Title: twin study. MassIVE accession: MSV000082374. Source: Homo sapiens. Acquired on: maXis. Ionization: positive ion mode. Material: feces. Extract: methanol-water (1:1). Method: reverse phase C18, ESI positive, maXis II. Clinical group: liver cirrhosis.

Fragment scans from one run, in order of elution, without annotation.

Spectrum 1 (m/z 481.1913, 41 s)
116.0643 3
117.0734 3
128.0682 3
151.0622 2
171.1510 3
199.1037 2
203.0516 5
222.0096 3
225.0725 3
243.0860 5
245.0307 2
253.1281 3
261.0979 15
320.1558 3
352.6875 2
354.1528 3
421.1508 3
481.1889 100

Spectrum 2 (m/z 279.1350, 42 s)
91.0396 7
91.0539 6
93.0712 8
114.0571 12
116.0723 60
136.0771 55
165.0172 8
169.1038 8
171.0672 8
215.1389 10
220.0971 8
228.0474 8
235.1262 8
250.0813 9
251.1455 7
262.1122 9
276.9612 7
279.1373 100

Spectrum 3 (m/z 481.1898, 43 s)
82.0519 5
127.0357 4
165.9988 3
218.1220 6
226.0778 4
243.0936 6
261.0949 33
277.1596 3
279.2602 4
286.0569 5
293.0131 4
311.1140 4
315.1489 4
420.1058 3
435.1704 4
446.0911 4
457.6802 5
481.1903 100

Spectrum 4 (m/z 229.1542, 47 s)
85.1005 6
86.0967 60
87.0931 9
99.1061 8
105.9399 12
109.0284 8
116.0718 100
117.0775 12
118.0774 8
129.0969 8
144.0818 9
153.0909 7
176.0874 12
186.0760 13
205.1230 6
217.1018 8
218.0769 10
229.1562 75

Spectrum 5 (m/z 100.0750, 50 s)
94.5265 19
94.6331 5
97.0289 9
97.2553 10
97.5227 9
98.0154 13
100.0751 100

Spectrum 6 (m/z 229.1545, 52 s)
86.0970 73
93.0543 6
109.0658 6
116.0712 100
119.9388 6
129.0756 7
132.1115 8
163.9459 9
166.0888 7
170.0618 6
181.0565 6
181.9573 7
185.1623 5
201.0729 7
204.9649 6
213.1222 5
215.0960 6
229.1518 65

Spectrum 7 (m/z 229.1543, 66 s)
84.0185 8
86.0980 52
87.1012 11
102.0375 8
116.0706 100
119.0730 8
123.9475 7
140.0732 8
141.9388 10
161.0043 12
179.1127 8
181.9494 6
182.1316 8
184.0814 9
187.1036 8
187.1259 6
216.1390 11
229.1571 63

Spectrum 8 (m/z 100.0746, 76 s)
80.0080 11
85.0259 9
100.0743 100

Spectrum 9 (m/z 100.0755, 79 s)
79.0179 13
100.0746 100

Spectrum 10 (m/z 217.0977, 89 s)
93.0684 12
99.0791 15
100.0765 8
100.9930 14
116.0690 13
134.9971 10
144.0809 100
146.0916 10
148.9998 13
152.9966 10
157.1137 9
174.9621 14
175.9773 11
178.1323 9
184.9759 11
187.1410 14
188.0665 10
217.0959 51

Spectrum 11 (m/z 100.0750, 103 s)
87.0049 16
100.0738 100

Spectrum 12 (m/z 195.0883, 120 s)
95.0135 6
110.0709 5
125.0793 3
130.0836 4
132.9583 3
134.9987 3
135.0346 3
138.0407 4
138.0623 17
143.0501 6
153.0376 4
170.9691 4
171.9887 5
173.9627 5
173.9833 5
176.9515 3
193.2499 3
195.0878 100

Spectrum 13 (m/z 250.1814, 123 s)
90.9020 6
130.0867 6
138.0706 6
167.1035 10
169.1119 9
178.0870 7
186.0050 9
188.1091 12
194.0324 8
195.1362 5
204.0549 7
204.9477 7
206.0910 11
232.1643 4
233.1723 8
240.1369 5
243.1488 10
250.1836 100

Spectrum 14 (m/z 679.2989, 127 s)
85.0275 18
97.0299 11
101.0589 26
113.0583 13
119.0676 32
128.0783 8
143.0715 100
144.0719 14
161.0820 20
179.0905 16
185.0794 38
203.0943 22
221.1001 12
243.1222 15
246.1175 8
261.1350 15
279.1434 23
493.6882 8

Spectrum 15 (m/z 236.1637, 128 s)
82.0544 7
116.0707 8
125.0958 4
145.0776 6
158.1083 6
175.0965 8
177.0960 5
183.1506 5
201.9242 5
203.1422 8
213.0756 4
218.1526 4
219.1997 4
233.0866 4
233.2388 5
234.1361 7
236.1650 100

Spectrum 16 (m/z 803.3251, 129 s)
85.0292 72
97.0285 33
113.0605 12
127.0393 17
143.0688 100
185.0839 20
203.0636 16
203.0930 64
221.1026 83
222.1033 21
251.1057 13
277.0628 15
325.1170 13
329.1172 13
383.1532 21
384.1614 12
442.2021 22
575.8354 11

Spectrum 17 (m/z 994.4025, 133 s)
85.0268 11
97.0282 17
113.0555 7
127.0361 13
143.0690 100
144.0719 6
185.0747 16
203.0910 61
221.1002 51
279.1539 13
301.1293 7
321.1023 7
331.1419 8
350.1320 7
383.1546 11
441.1923 15
584.2884 7
603.2486 10

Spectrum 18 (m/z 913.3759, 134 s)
85.0288 16
97.0285 30
99.0426 7
127.0760 9
143.0701 100
145.0465 13
155.0690 7
185.0797 25
186.0823 7
203.0903 52
221.1009 84
222.1026 18
279.1435 27
325.1088 11
383.1550 35
384.1583 8
441.1870 16
661.3074 7

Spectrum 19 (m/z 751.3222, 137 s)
97.0267 49
103.0334 15
113.0561 40
136.0655 17
141.0556 18
143.0704 100
144.0739 27
145.0508 18
155.0789 14
164.0679 16
171.0660 14
201.1238 14
203.0896 39
221.1019 40
279.1354 21
298.1541 16
370.0999 20
474.2693 14

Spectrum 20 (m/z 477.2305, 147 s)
86.0972 15
102.0547 9
110.0714 16
121.0064 7
133.0435 8
134.0958 8
162.0578 9
162.0906 7
173.1191 8
186.1046 7
197.0878 7
198.0308 7
201.1290 7
233.1622 7
304.0953 8
388.8728 7
449.8810 7
477.2314 100

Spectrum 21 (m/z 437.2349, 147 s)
84.0424 2
84.0855 2
86.0978 7
120.0812 5
129.0996 5
136.0722 2
146.0631 2
174.1291 2
203.0115 1
220.1102 2
242.1198 2
266.1371 2
316.1520 3
356.1289 1
358.1483 2
408.6936 2
427.1401 2
437.2347 100

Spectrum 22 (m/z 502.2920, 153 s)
120.0642 10
120.0834 18
121.0682 10
136.0794 15
137.0577 47
141.0604 11
148.1178 16
185.1671 12
195.0235 12
236.1270 58
241.0785 11
272.1529 13
290.1707 11
422.0739 11
436.6615 13
456.1675 11
457.1891 12
502.2917 100

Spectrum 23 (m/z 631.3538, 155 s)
87.0454 41
89.0602 100
111.0429 28
125.0606 20
133.0863 61
136.0739 32
155.0675 42
184.0892 21
229.1531 26
245.1159 23
246.1182 27
261.1381 21
283.1729 22
334.6804 19
437.2350 19
596.2828 19
629.3318 35
631.3589 50

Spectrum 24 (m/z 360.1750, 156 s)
86.0955 5
99.0470 5
100.0486 7
110.0712 5
119.0465 6
132.1000 6
184.1032 6
188.1181 6
191.1085 12
193.0880 6
195.0608 6
199.1824 14
230.1152 7
235.1266 5
315.1263 8
357.6695 14
358.1815 9
360.1740 100

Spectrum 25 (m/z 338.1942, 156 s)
78.0402 37
87.0451 51
89.0575 54
90.0622 42
99.0436 100
122.0631 38
133.0851 100
150.0950 38
163.0292 49
181.0400 37
181.0791 43
196.0849 53
196.1363 38
233.0673 61
253.0333 39
277.0860 41
279.1800 42
336.1379 53

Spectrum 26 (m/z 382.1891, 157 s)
86.1003 3
89.0599 7
102.0684 4
111.0416 4
115.0433 4
116.0711 4
120.0821 13
122.0649 5
133.0639 6
133.0867 10
136.0809 4
166.0896 5
177.1101 5
206.0776 4
254.0801 5
363.0965 3
379.6796 22
382.1885 100

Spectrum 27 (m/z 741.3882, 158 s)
87.0458 2
110.0713 2
120.0784 4
133.0856 2
165.0814 1
204.0605 1
220.0615 2
221.1197 2
234.1200 2
238.1367 2
263.0439 2
293.0810 2
308.0629 2
397.2326 2
533.7269 2
618.2840 2
738.4578 2
741.3856 100

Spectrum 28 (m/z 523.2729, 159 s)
86.0969 5
87.0449 9
89.0585 41
111.0444 5
133.0854 27
135.0739 4
155.0704 6
195.1197 6
199.1769 4
243.1230 5
251.0788 11
261.1299 4
305.1580 4
349.1712 4
520.2642 36
520.7604 18
521.2637 11
523.2730 100

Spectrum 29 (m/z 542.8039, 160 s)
81.0355 11
86.0967 17
87.0430 37
89.0601 100
95.0500 23
111.0418 16
120.0820 13
133.0678 13
133.0859 80
145.0136 13
155.0684 19
157.0888 22
181.0406 18
207.0544 15
239.1505 14
243.1218 34
393.2033 23
437.2210 12

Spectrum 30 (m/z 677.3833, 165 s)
87.0446 20
89.0585 100
95.0476 12
133.0843 90
155.0703 9
177.1116 30
195.1204 10
199.0932 9
207.0569 12
239.1455 10
243.1206 18
283.1734 9
287.1536 10
375.2001 11
481.2599 11
674.3515 56
674.8555 43
675.3643 15

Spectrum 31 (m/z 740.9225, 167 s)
87.0431 21
89.0606 52
91.0466 16
133.0859 100
134.0888 17
175.0971 11
177.1087 32
207.0536 21
217.1031 16
261.1301 12
309.1941 14
331.1740 18
349.1814 12
419.2254 15
437.2380 29
438.2431 11
482.2572 12
721.9025 14

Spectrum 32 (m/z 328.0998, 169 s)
97.0120 9
97.1001 11
125.0961 9
128.0611 9
129.0731 12
136.0770 9
157.0653 25
185.0596 20
205.0642 9
213.0529 100
214.0553 9
218.0844 14
262.1471 9
279.0355 10
286.0589 10
297.0589 42
298.0633 40
328.0988 17

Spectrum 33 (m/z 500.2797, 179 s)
83.0859 4
99.0969 5
109.1007 4
112.0357 3
145.1121 4
147.1149 4
182.1177 4
327.0475 4
380.3310 88
381.3336 48
382.3265 4
382.3560 8
399.6886 6
436.7249 4
470.2799 3
497.2064 3
498.3099 4
500.2832 100

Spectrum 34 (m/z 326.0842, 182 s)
123.0258 100
124.0272 6
125.0209 5
138.0975 3
141.0514 2
143.0060 2
147.0443 9
154.9874 2
180.1001 4
183.0552 3
188.0686 27
216.0651 74
217.0706 11
253.1609 2
256.0549 3
282.0971 2
283.0372 13
326.0801 38

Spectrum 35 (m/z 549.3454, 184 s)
130.0717 9
196.0975 15
197.1114 7
210.1122 7
211.1204 7
225.1395 11
227.1535 8
239.1491 6
241.1659 8
255.1106 8
299.1769 88
300.1803 74
301.1847 21
370.2007 8
411.2176 8
425.2629 7
547.3093 9
549.3447 100

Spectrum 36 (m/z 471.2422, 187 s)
143.0877 15
147.1164 24
179.0732 13
185.1310 14
192.0707 12
197.1320 16
207.0949 27
213.1613 12
235.1015 13
272.1231 14
309.2616 21
314.1160 14
314.1525 13
355.2641 100
356.2668 21
407.2393 19
453.2271 34
468.2155 19

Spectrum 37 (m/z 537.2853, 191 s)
165.0663 24
166.0712 9
177.0581 10
190.0627 24
191.0730 10
192.0798 100
193.0839 20
194.0905 7
206.0854 8
207.0956 7
281.1804 8
308.1392 44
336.1461 15
437.3414 17
453.2348 8
509.2797 15
510.2056 8
535.3149 12

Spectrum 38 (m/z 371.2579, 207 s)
81.0697 8
83.0908 8
109.0998 8
145.0982 11
147.1154 8
185.1344 13
187.1468 8
211.1445 10
245.1543 19
247.1661 8
261.1806 10
319.2449 18
324.2075 13
335.2382 18
353.2479 47
355.2592 72
356.2680 8
371.2590 100

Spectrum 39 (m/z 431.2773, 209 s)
121.0672 13
152.0644 29
155.0464 19
161.1376 12
177.0742 13
180.0816 40
190.0664 39
192.0701 17
207.0907 47
211.0519 15
229.1980 13
235.0963 41
247.1658 20
289.1364 46
290.1509 13
306.1714 30
413.2886 12
431.2795 100

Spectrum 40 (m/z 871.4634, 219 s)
113.0609 16
166.0777 14
176.0648 12
179.0804 12
180.0836 21
200.1412 14
206.0809 44
207.0910 100
208.0779 17
235.0909 19
240.1301 12
291.1484 49
292.1472 12
306.1787 17
418.2249 26
436.1571 12
436.2320 18
815.5961 12

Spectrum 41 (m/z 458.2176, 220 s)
145.0995 6
180.0806 6
181.0948 6
207.0909 22
224.1295 7
300.1474 45
301.1488 14
304.1011 11
328.1526 41
329.1603 9
330.1630 8
346.1577 6
430.2145 34
431.2072 7
443.3144 6
455.2962 7
456.2812 6
458.2172 100

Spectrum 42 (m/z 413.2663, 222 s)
81.0689 7
93.0735 6
95.0858 8
112.0234 9
118.0686 7
129.0713 9
130.0788 6
143.0791 8
148.1245 9
155.0213 6
185.0929 6
185.1283 10
191.1408 9
278.1815 7
285.1253 7
343.2232 7
399.3268 6
413.2716 100

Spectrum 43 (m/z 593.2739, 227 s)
106.0584 15
118.0652 14
146.0595 42
151.0735 19
165.0712 12
165.0870 13
195.0777 12
203.0808 37
210.1482 13
236.0990 24
269.0996 13
282.1102 22
299.2289 13
308.1251 100
310.1490 49
326.1415 13
339.1390 24
355.1998 25

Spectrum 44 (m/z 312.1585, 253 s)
103.0507 7
112.0729 23
115.0560 18
131.0495 18
141.0668 90
151.0973 8
164.1036 7
169.0374 9
169.0634 100
169.1172 7
175.9830 8
197.0583 26
198.0607 11
199.0755 18
227.0678 61
228.0725 19
229.0869 7
312.1603 50

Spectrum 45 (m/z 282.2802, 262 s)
79.0561 16
81.0724 18
83.0499 12
125.1363 13
133.0725 5
136.1180 9
140.0818 8
165.0698 10
184.2093 10
189.9628 7
193.1230 6
241.2787 13
241.9816 15
252.2640 13
260.0556 9
265.1324 10
282.2795 100

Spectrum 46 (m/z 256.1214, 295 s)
165.0354 13
167.0571 14
175.0813 14
180.0659 13
187.0725 13
189.0906 18
193.0758 16
196.0980 65
197.1078 23
203.1012 15
205.1165 20
215.1030 21
217.1157 13
218.0830 14
222.1124 15
226.1078 100
233.1148 24
238.0973 14

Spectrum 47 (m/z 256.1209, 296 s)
181.0750 4
195.0981 4
196.0993 9
197.1073 3
203.1072 6
205.1055 7
207.0929 3
209.1027 5
215.1071 43
216.1148 9
217.1046 12
224.1122 10
226.1092 100
227.1093 4
233.1146 12
238.1086 23
239.1118 5
256.1201 20

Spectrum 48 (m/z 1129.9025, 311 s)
119.0891 15
136.1232 16
163.1484 23
191.0812 11
209.1503 23
213.1664 14
249.1907 11
264.2077 19
277.2174 11
303.2266 19
304.1310 12
341.2821 33
359.2996 100
360.3135 20
362.3070 12
569.1677 11
735.5804 15
753.5980 27

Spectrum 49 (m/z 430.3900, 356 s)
116.0546 6
139.1470 4
169.1002 5
311.1358 3
311.2947 100
311.9488 4
312.2973 19
313.3351 3
313.9506 4
330.2144 5
363.2248 3
367.8867 3
387.0508 4
397.6942 4
414.4810 3
428.3672 6
430.3919 66

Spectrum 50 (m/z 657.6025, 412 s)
85.0999 4
93.0737 3
95.0841 5
97.0996 11
111.1177 6
121.0987 3
125.1321 5
135.1152 10
149.1311 7
155.1431 4
163.1500 4
167.1432 3
191.1819 4
247.2446 13
265.2516 15
266.2596 4
311.2942 100
312.2980 28

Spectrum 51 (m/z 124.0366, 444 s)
89.0016 24
90.0015 27
116.9705 12
124.0365 100

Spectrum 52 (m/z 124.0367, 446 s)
123.0523 5
124.0370 32
124.0864 100

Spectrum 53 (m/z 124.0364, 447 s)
84.0806 17
97.0716 18
124.0359 100

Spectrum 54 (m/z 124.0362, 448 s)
118.9667 21
124.0400 100

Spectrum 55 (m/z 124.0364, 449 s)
83.0600 22
97.0186 44
107.0591 27
124.0355 100

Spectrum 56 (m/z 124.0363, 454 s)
83.0562 49
115.9600 46
124.0356 100

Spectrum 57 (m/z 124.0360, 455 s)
83.0600 16
92.9473 10
124.0371 100

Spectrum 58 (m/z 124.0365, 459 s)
80.0521 76
112.0365 52
124.0352 100

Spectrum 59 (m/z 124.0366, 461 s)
123.0785 14
124.0362 31
124.0866 100

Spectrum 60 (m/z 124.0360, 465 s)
81.0621 15
108.0581 16
112.0390 14
124.0352 100

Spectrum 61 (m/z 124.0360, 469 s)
108.0555 76
124.0365 100

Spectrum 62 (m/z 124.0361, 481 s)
83.0607 54
97.0099 24
124.0369 100

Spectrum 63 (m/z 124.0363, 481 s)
123.0892 3
124.0362 19
124.0852 100

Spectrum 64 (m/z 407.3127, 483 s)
109.1156 6
123.0763 4
164.0941 4
169.0784 5
207.0604 4
249.1531 2
264.8471 4
285.1294 4
289.1558 6
319.2561 19
407.3143 100

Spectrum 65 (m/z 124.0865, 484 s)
81.0485 4
124.0866 100

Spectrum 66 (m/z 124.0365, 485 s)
123.0867 4
124.0360 21
124.0865 100

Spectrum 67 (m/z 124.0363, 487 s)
107.0595 14
124.0370 100

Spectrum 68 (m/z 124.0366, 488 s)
83.0570 15
124.0362 100

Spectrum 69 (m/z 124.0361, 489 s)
83.0586 100
113.8983 20
114.0630 16
115.9628 32

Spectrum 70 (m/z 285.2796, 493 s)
95.0863 5
97.0971 3
103.0765 4
117.0520 4
121.0831 5
182.1618 4
213.1619 4
215.2023 4
219.2027 8
239.2355 4
254.1991 4
257.2474 100
258.2494 9
259.2452 4
267.2289 3
275.2575 15
276.2704 6
285.2781 43

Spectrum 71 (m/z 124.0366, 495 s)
122.0708 66
124.0402 100

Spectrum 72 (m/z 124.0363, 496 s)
83.0613 100
124.0359 64

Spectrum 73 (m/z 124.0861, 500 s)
123.0889 18
124.0166 5
124.0371 29
124.0859 100

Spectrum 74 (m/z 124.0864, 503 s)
83.0586 5
124.0865 100
